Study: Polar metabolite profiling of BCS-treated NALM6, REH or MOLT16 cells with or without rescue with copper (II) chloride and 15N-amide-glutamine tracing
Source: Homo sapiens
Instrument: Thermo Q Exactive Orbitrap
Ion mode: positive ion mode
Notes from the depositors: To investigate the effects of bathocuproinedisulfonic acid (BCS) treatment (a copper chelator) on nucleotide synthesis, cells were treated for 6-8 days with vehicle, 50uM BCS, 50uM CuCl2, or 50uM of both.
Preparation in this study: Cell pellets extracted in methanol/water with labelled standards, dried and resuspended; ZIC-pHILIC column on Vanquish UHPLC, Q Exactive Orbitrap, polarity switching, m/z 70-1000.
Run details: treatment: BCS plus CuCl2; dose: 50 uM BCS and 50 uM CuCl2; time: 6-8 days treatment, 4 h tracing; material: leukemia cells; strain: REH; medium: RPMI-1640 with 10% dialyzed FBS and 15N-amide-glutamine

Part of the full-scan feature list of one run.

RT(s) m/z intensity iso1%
188 307.091 1.4e5 -
188 284.087 1.2e5 -
188 247.088 1.2e5 -
191 304.298 4.4e5 -
191 547.060 3.8e5 -
191 140.071 2.3e5 -
191 254.113 1.8e5 -
191 365.093 1.5e5 -
191 155.107 1.1e5 -
192 414.113 2.3e5 -
192 276.195 1.4e5 -
192 308.123 1.4e5 -
192 84.620 1.2e5 -
192 500.876 1.2e5 -
193 266.113 3.7e5 -
193 766.531 1.4e5 -
193 313.142 1.3e5 -
193 200.184 1.2e5 -
195 126.055 6.5e5 -
195 204.123 2.1e5 -
195 350.059 1.2e5 -
195 217.070 1.1e5 -
196 136.087 6.8e5 -
196 139.087 6.3e5 -
196 167.095 3.7e5 -
196 196.108 3.0e5 -
196 311.086 2.4e5 -
196 303.070 2.0e5 -
196 202.181 1.3e5 -
198 166.105 2.3e5 -
198 443.092 2.1e5 -
198 284.123 1.6e5 -
198 178.159 1.5e5 -
198 536.166 9.8e4 -
199 329.096 6.8e5 -
199 498.879 4.9e5 -
199 243.111 3.2e5 -
199 316.065 3.1e5 -
199 169.061 2.1e5 -
199 626.007 2.1e5 -
199 312.114 1.4e5 -
199 97.076 1.2e5 -
199 732.585 1.1e5 -
201 185.101 5.7e5 -
201 193.078 4.5e5 -
201 411.096 2.3e5 -
201 166.106 2.2e5 -
201 284.294 1.9e5 -
201 117.102 1.2e5 -
202 142.050 6.9e5 -
202 186.090 6.5e5 -
202 327.117 3.8e5 -
202 257.112 2.4e5 -
202 200.103 1.8e5 -
204 166.093 5.0e5 -
204 343.129 2.7e5 -
204 596.038 2.7e5 -
204 171.085 2.4e5 -
204 166.091 2.4e5 -
204 287.123 1.9e5 -
204 277.218 1.8e5 -
204 182.093 1.8e5 -
204 170.093 1.5e5 -
204 790.964 1.4e5 -
204 123.080 1.3e5 -
204 298.110 1.3e5 -
205 474.009 6.4e5 23
205 374.126 4.2e5 -
205 144.066 3.4e5 -
205 235.069 3.2e5 -
205 269.112 2.8e5 -
205 211.089 2.7e5 -
205 289.065 2.2e5 -
205 461.358 2.2e5 -
205 213.059 1.5e5 -
205 166.050 1.5e5 -
205 354.128 1.4e5 -
205 237.196 1.4e5 -
205 226.118 1.3e5 -
207 152.071 4.4e5 -
207 121.040 3.1e5 -
207 100.039 2.7e5 -
207 222.097 2.0e5 -
207 190.050 1.7e5 -
207 328.063 1.6e5 -
207 318.080 1.5e5 -
207 328.076 1.4e5 -
207 88.022 1.4e5 -
207 247.087 1.2e5 -
208 184.061 3.5e5 -
208 254.077 2.0e5 -
208 420.317 1.2e5 -
208 447.113 1.1e5 -
209 165.066 8.2e5 -
209 910.847 8.0e5 39
209 905.891 7.3e5 -
209 202.071 7.2e5 -
209 595.044 4.4e5 -
209 768.982 3.0e5 46
209 484.901 2.2e5 -
209 147.092 2.0e5 -
209 289.073 1.6e5 -
209 281.139 1.5e5 -
209 123.100 1.5e5 -
209 345.068 1.4e5 -
209 116.071 1.3e5 -
211 480.948 3.3e5 -
211 599.057 2.2e5 -
211 900.857 1.9e5 -
212 156.077 4.3e5 -
212 235.007 3.9e5 -
212 894.847 3.8e5 39
212 907.888 2.6e5 54
212 114.068 2.3e5 -
212 115.039 2.0e5 -
212 434.100 1.7e5 -
212 97.102 1.5e5 -
212 101.071 1.5e5 -
214 269.045 6.8e5 -
214 153.066 4.3e5 -
214 323.103 2.8e5 -
214 572.008 2.4e5 -
214 216.019 2.4e5 -
214 906.893 2.2e5 -
214 381.089 2.2e5 -
214 96.064 1.9e5 -
214 297.133 1.6e5 -
214 208.170 1.4e5 -
214 138.066 1.4e5 -
214 218.017 1.3e5 -
214 302.049 1.3e5 -
214 423.150 1.2e5 -
214 97.652 1.2e5 -
214 164.144 1.1e5 -
215 548.011 4.1e5 -
215 150.055 2.8e5 -
215 172.080 1.6e5 -
215 270.060 1.5e5 -
215 537.192 1.5e5 -
215 313.142 1.4e5 -
215 268.049 1.2e5 -
215 422.976 9.8e4 -
217 532.015 2.8e5 -
217 234.133 2.5e5 -
217 164.056 1.9e5 -
217 202.108 1.4e5 -
217 241.150 1.3e5 -
217 395.088 1.3e5 -
217 201.024 1.2e5 -
217 163.112 1.1e5 -
217 115.075 1.1e5 -
218 341.096 6.6e5 -
218 233.157 2.6e5 -
218 483.908 2.4e5 -
218 128.107 1.9e5 -
218 174.103 1.6e5 -
218 158.081 1.5e5 -
218 193.159 1.4e5 -
218 439.026 9.0e4 -
220 228.268 5.4e5 -
220 685.015 5.1e5 37
220 382.069 3.7e5 -
220 185.101 3.6e5 -
220 315.118 2.4e5 -
220 150.103 2.1e5 -
220 502.244 1.8e5 -
221 260.112 4.5e5 -
221 523.956 3.1e5 -
221 262.091 2.6e5 -
221 188.092 2.4e5 -
221 270.315 2.0e5 -
221 128.071 1.9e5 -
221 302.243 1.7e5 -
221 336.325 1.7e5 -
221 329.004 1.5e5 -
221 178.050 1.2e5 -
223 522.028 3.6e5 -
223 199.027 2.8e5 -
223 255.097 2.4e5 -
223 140.082 1.2e5 -
223 342.100 1.2e5 -
224 162.076 6.5e5 -
224 364.009 1.6e5 -
224 337.048 1.5e5 -
224 157.170 1.4e5 -
224 242.065 1.4e5 -
224 179.082 1.3e5 -
225 196.061 5.7e5 -
225 160.061 1.5e5 -
225 283.078 1.2e5 -
225 300.200 1.1e5 -
225 350.155 1.1e5 -
225 341.116 1.0e5 -
227 124.087 6.7e5 -
227 229.081 3.6e5 -
227 442.911 2.2e5 -
227 736.572 1.7e5 -
227 309.226 1.4e5 -
227 108.068 9.9e4 -
227 199.144 9.5e4 -
227 335.052 9.2e4 -
228 214.090 7.1e5 -
228 306.005 3.0e5 -
228 345.117 2.4e5 -
228 470.032 2.1e5 -
228 272.087 1.9e5 -
228 154.074 1.9e5 -
228 446.231 1.7e5 -
228 247.087 1.6e5 -
228 289.102 1.4e5 -
228 90.546 1.3e5 -
228 365.090 1.2e5 -
230 446.009 8.2e5 -
230 257.065 7.5e5 -
230 118.065 1.3e5 -
230 147.055 1.1e5 -
231 252.107 3.4e5 -
231 190.071 1.9e5 -
231 388.086 1.4e5 -
233 257.090 6.7e5 -
233 487.005 3.9e5 -
233 133.079 2.4e5 -
233 681.477 1.5e5 -
233 722.506 1.4e5 -
233 295.091 1.3e5 -
233 255.060 9.8e4 -
233 256.175 8.4e4 -
234 399.102 2.2e5 -
234 431.092 1.3e5 -
234 353.115 8.7e4 -
236 154.050 3.3e5 -
236 86.060 2.7e5 -
236 270.096 2.6e5 -
236 267.097 1.3e5 -
236 312.016 9.0e4 -
236 280.099 9.0e4 -
237 184.072 4.5e5 -
237 445.935 3.6e5 -
237 150.113 2.2e5 -
237 844.942 2.1e5 -
237 176.092 1.3e5 -
237 232.075 1.2e5 -
237 837.611 1.2e5 -
237 212.103 1.0e5 -
238 151.087 9.0e5 -
238 246.060 5.0e5 -
238 455.120 2.4e5 -
238 206.083 1.5e5 -
238 233.113 1.3e5 -
238 211.169 1.1e5 -
238 737.013 1.1e5 -
240 214.119 1.5e5 -
240 241.070 1.5e5 -
240 214.180 1.3e5 -
240 72.044 1.1e5 -
240 212.955 8.8e4 -
241 139.050 6.6e5 -
241 120.068 5.6e5 -
241 336.108 3.7e5 -
241 428.950 2.7e5 -
241 449.980 2.6e5 -
241 393.286 1.6e5 -
241 173.056 1.4e5 -
241 163.112 1.3e5 -
241 818.928 1.3e5 -
241 281.139 1.3e5 -
241 436.932 1.2e5 -
241 90.107 1.0e5 -
243 215.066 6.1e5 -
243 99.055 1.6e5 -
243 431.075 1.1e5 -
244 112.039 2.4e5 -
244 88.022 1.3e5 -
244 128.107 1.2e5 -
244 396.197 9.6e4 -
244 73.076 8.6e4 -
246 258.073 7.0e5 -
246 237.087 1.8e5 -
246 248.076 1.7e5 -
246 502.245 1.5e5 -
246 123.100 1.5e5 -
246 436.043 1.0e5 -
247 157.097 6.6e5 -
247 146.045 3.5e5 -
247 164.056 3.3e5 -
247 268.092 2.7e5 -
247 111.493 2.3e5 -
247 492.985 1.6e5 -
247 107.060 1.4e5 -
247 257.188 1.4e5 -
247 140.082 1.2e5 -
247 101.071 1.2e5 -
247 127.050 9.1e4 -
249 449.968 8.5e5 18
249 843.940 5.8e5 -
249 137.059 4.8e5 -
249 90.108 3.3e5 -
249 446.225 2.1e5 -
249 90.547 1.9e5 -
249 343.102 1.5e5 -
249 327.007 1.3e5 -
249 239.072 1.3e5 -
249 328.110 1.2e5 -
250 815.631 2.1e5 -
250 139.053 1.5e5 -
250 420.317 1.5e5 -
250 175.090 9.3e4 -
250 157.170 8.6e4 -
251 155.045 3.8e5 -
251 285.053 3.7e5 -
251 303.070 2.5e5 -
251 205.086 9.6e4 -
253 187.071 2.1e5 -
253 445.725 2.0e5 -
253 260.083 1.8e5 -
253 199.072 1.8e5 -
254 74.060 3.9e5 -
254 257.058 2.9e5 -
254 202.108 1.9e5 -
254 253.081 1.5e5 -
254 251.185 1.4e5 -
254 202.083 1.4e5 -
254 797.619 1.3e5 -
254 436.932 1.2e5 -
254 199.144 1.0e5 -
254 664.455 1.0e5 -
256 133.079 2.3e5 -
256 256.967 2.0e5 -
256 721.503 2.0e5 -
256 369.091 1.9e5 -
256 361.123 1.1e5 -
256 848.898 1.1e5 -
256 744.588 9.9e4 -
257 265.062 2.2e5 -
257 256.175 1.0e5 -
257 704.574 9.1e4 -
259 842.945 8.3e5 -
259 442.036 4.0e5 -
259 201.051 3.1e5 -
259 127.039 3.1e5 -
259 721.590 1.9e5 -
259 258.060 1.7e5 -
259 205.090 1.5e5 -
259 191.067 1.3e5 -
259 148.087 1.0e5 -
259 138.091 9.7e4 -
259 362.156 8.3e4 -
260 156.066 5.9e5 -
260 217.082 3.9e5 -
260 393.286 1.7e5 -
260 129.104 1.5e5 -
260 540.039 1.1e5 -
260 365.089 1.0e5 -
260 163.076 1.0e5 -
262 257.094 2.7e5 -
262 304.113 1.5e5 -
262 242.175 1.0e5 -
262 267.083 9.7e4 -
262 403.118 9.7e4 -
263 234.097 2.3e5 -
263 256.969 1.6e5 -
263 416.099 1.3e5 -
263 752.551 1.2e5 -
263 300.200 1.1e5 -
263 164.144 1.1e5 -
263 200.056 1.0e5 -
263 346.977 8.7e4 -
263 431.075 8.5e4 -
264 129.105 7.9e5 -
264 257.090 5.3e5 -
264 89.995 3.9e5 -
264 355.004 3.7e5 -
264 446.019 2.9e5 -
264 286.091 2.4e5 -
264 259.092 2.3e5 -
264 241.155 1.9e5 -
264 228.232 1.4e5 -
264 287.123 1.0e5 -
264 398.116 8.8e4 -
264 774.594 7.6e4 -
266 298.102 1.5e5 -
266 146.081 1.2e5 -
266 214.180 1.1e5 -
267 203.055 4.6e5 -
267 308.096 1.5e5 -
267 241.071 1.3e5 -
267 624.028 1.3e5 -
269 312.114 1.6e5 -
269 270.314 1.2e5 -
269 254.065 9.8e4 -
269 156.077 9.1e4 -
269 291.089 9.1e4 -
269 299.086 8.1e4 -
270 158.190 1.8e5 -
270 128.034 1.7e5 -
270 276.195 1.4e5 -
270 413.097 1.3e5 -
270 413.942 1.2e5 -
270 191.067 1.2e5 -
270 536.167 9.4e4 -
